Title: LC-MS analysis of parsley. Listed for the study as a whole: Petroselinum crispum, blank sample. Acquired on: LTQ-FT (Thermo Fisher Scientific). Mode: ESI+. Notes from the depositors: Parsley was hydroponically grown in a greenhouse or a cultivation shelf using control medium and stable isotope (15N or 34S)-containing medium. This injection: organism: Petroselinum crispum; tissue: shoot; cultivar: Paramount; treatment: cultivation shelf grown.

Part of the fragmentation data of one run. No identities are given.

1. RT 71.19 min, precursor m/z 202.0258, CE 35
145.9952 4 / 173.9745 100

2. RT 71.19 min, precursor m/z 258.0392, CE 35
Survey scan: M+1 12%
95.0377 10 / 170.8952 12 / 175.1504 11 / 197.1324 15 / 201.0631 18 / 203.1457 18 / 210.2133 13 / 213.1911 17 / 215.0873 26 / 216.1423 32 / 218.2051 12 / 227.1896 39 / 230.1735 35 / 231.1671 66 / 238.0872 67 / 240.1405 53 / 241.1327 91 / 242.2821 11 / 244.0980 32 / 245.9766 46 / 247.0512 38 / 252.0994 100

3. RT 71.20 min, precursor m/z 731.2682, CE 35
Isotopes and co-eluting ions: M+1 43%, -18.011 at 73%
271.0778 10 / 309.0771 11 / 409.2987 9 / 442.4732 12 / 471.4697 13 / 484.9240 9 / 543.2853 9 / 550.3539 13 / 551.2494 13 / 568.4857 100 / 571.6577 15 / 581.0500 46 / 596.0489 11 / 600.2656 11 / 608.0866 17 / 617.2151 10 / 675.4212 13 / 687.5495 35 / 695.5866 13 / 706.8876 11 / 712.4439 39 / 713.6057 9

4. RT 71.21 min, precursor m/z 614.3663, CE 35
316.3289 16 / 350.2937 17 / 366.3670 21 / 367.1563 15 / 368.0848 37 / 383.8179 11 / 483.1043 11 / 491.3658 31 / 505.9064 26 / 521.5340 14 / 533.6470 11 / 539.4133 20 / 542.8998 11 / 567.8197 11 / 568.8826 11 / 570.4651 22 / 578.1926 11 / 592.0629 13 / 595.0738 29 / 595.8528 100 / 597.3197 49 / 599.3085 12

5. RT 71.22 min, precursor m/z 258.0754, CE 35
76.9513 4 / 145.0355 3 / 156.8387 3 / 171.0955 3 / 179.0753 5 / 183.0838 3 / 186.1060 5 / 197.2453 3 / 199.9372 4 / 201.0607 3 / 214.1230 4 / 217.0053 11 / 229.1088 14 / 230.0623 9 / 237.2783 16 / 238.0721 12 / 239.2348 25 / 240.2495 24 / 241.0890 3 / 242.0694 4 / 246.1055 32 / 250.9790 100

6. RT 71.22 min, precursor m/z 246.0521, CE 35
217.0028 3 / 231.0947 39 / 232.0065 100

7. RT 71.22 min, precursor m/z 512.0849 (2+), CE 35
389.1685 100

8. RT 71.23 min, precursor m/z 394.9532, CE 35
146.9642 44 / 154.9133 4 / 247.1799 5 / 271.0668 4 / 286.1983 4 / 287.2352 3 / 291.1842 5 / 348.3622 5 / 349.2154 6 / 359.0211 3 / 376.3291 17 / 377.3476 100 / 385.2857 3

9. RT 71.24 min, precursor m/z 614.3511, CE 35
323.0829 16 / 349.2708 20 / 350.2766 42 / 367.1962 34 / 368.1118 50 / 385.1309 15 / 396.9873 23 / 398.0955 20 / 461.3160 18 / 473.5064 25 / 481.1990 15 / 494.3864 14 / 509.5384 24 / 521.4356 26 / 554.4101 29 / 568.0789 21 / 569.7457 16 / 581.3034 15 / 587.0638 19 / 595.4836 100 / 596.3956 23 / 597.4882 28

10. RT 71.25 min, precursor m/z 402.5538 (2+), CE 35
217.1395 7 / 278.7901 3 / 294.9508 3 / 340.4891 3 / 361.1748 6 / 382.0880 100 / 384.3175 10 / 385.2991 3 / 390.2838 9 / 391.0990 8 / 392.1683 4 / 392.9832 4 / 503.1709 3

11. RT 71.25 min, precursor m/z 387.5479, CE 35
191.2241 3 / 246.1256 8 / 247.0648 7 / 264.7368 3 / 279.3391 6 / 280.2953 3 / 343.2401 3 / 345.4282 3 / 346.1755 7 / 351.3181 4 / 367.1433 100 / 369.1826 20 / 370.1866 4 / 376.4185 3

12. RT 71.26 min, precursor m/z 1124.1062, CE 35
349.2851 29 / 520.8993 22 / 544.1399 22 / 651.0345 34 / 690.5132 16 / 727.6913 20 / 762.6763 42 / 763.9998 25 / 837.4810 31 / 875.4639 32 / 889.8892 22 / 930.1722 25 / 961.6309 28 / 991.2783 21 / 992.4152 27 / 995.8497 20 / 1077.9277 61 / 1087.8130 53 / 1104.4519 20 / 1105.2196 21 / 1106.7212 49 / 1110.4623 100
